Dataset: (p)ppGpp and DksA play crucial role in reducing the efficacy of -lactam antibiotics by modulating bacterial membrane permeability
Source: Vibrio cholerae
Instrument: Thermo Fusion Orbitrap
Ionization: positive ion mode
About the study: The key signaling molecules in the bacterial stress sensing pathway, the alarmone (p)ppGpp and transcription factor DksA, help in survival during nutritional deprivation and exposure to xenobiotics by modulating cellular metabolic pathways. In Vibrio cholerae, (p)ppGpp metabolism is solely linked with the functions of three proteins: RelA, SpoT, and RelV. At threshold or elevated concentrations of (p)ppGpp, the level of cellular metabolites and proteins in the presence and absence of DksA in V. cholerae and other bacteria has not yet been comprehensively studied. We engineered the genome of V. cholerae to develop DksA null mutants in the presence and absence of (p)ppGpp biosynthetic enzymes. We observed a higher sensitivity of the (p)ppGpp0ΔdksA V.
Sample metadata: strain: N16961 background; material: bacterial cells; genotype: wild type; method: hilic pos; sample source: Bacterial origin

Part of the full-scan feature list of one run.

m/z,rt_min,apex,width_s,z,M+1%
446.6969,6.77,6.3e3,16,-,-
398.6911,6.77,6.1e3,16,-,-
270.8104,6.80,4.3e4,30,-,-
324.7584,6.80,1.8e4,28,-,-
254.8365,6.80,1.6e4,26,-,-
328.7691,6.80,1.4e4,23,-,-
232.8546,6.80,7.0e3,21,-,-
286.7844,6.83,5.2e4,32,-,-
233.1496,6.83,2.8e4,7,-,-
344.7431,6.83,2.5e4,26,-,-
308.7665,6.83,2.3e4,21,-,-
360.7170,6.83,2.3e4,26,-,-
346.7404,6.83,2.2e4,26,-,-
262.7581,6.83,1.8e4,23,-,-
436.6470,6.83,1.3e4,26,-,-
420.6731,6.83,1.2e4,25,-,-
302.7505,6.83,1.2e4,18,-,-
115.0503,6.83,1.1e4,48,-,-
259.0723,6.83,1.0e4,9,-,-
368.7225,6.83,7.6e3,23,-,-
546.6532,6.83,7.2e3,18,-,-
366.7249,6.83,7.2e3,14,-,-
386.6939,6.83,7.0e3,14,-,-
322.7139,6.83,6.8e3,12,-,-
118.1227,6.83,6.1e3,16,-,-
275.0463,6.86,4.0e4,9,-,-
293.2879,6.86,4.0e4,149,-,-
149.0234,6.86,3.6e4,156,-,-
96.9219,6.86,2.7e4,26,-,-
144.9275,6.86,2.6e4,18,-,-
362.7144,6.86,2.2e4,28,-,-
313.0022,6.86,2.1e4,7,-,-
189.0693,6.86,1.8e4,7,-,-
215.1754,6.86,1.7e4,7,-,-
226.8208,6.86,1.6e4,19,-,-
384.6963,6.86,1.5e4,21,-,-
104.9924,6.86,1.4e4,49,-,-
186.8283,6.86,1.4e4,21,-,-
297.0282,6.86,1.4e4,7,-,-
320.7168,6.86,1.1e4,19,-,-
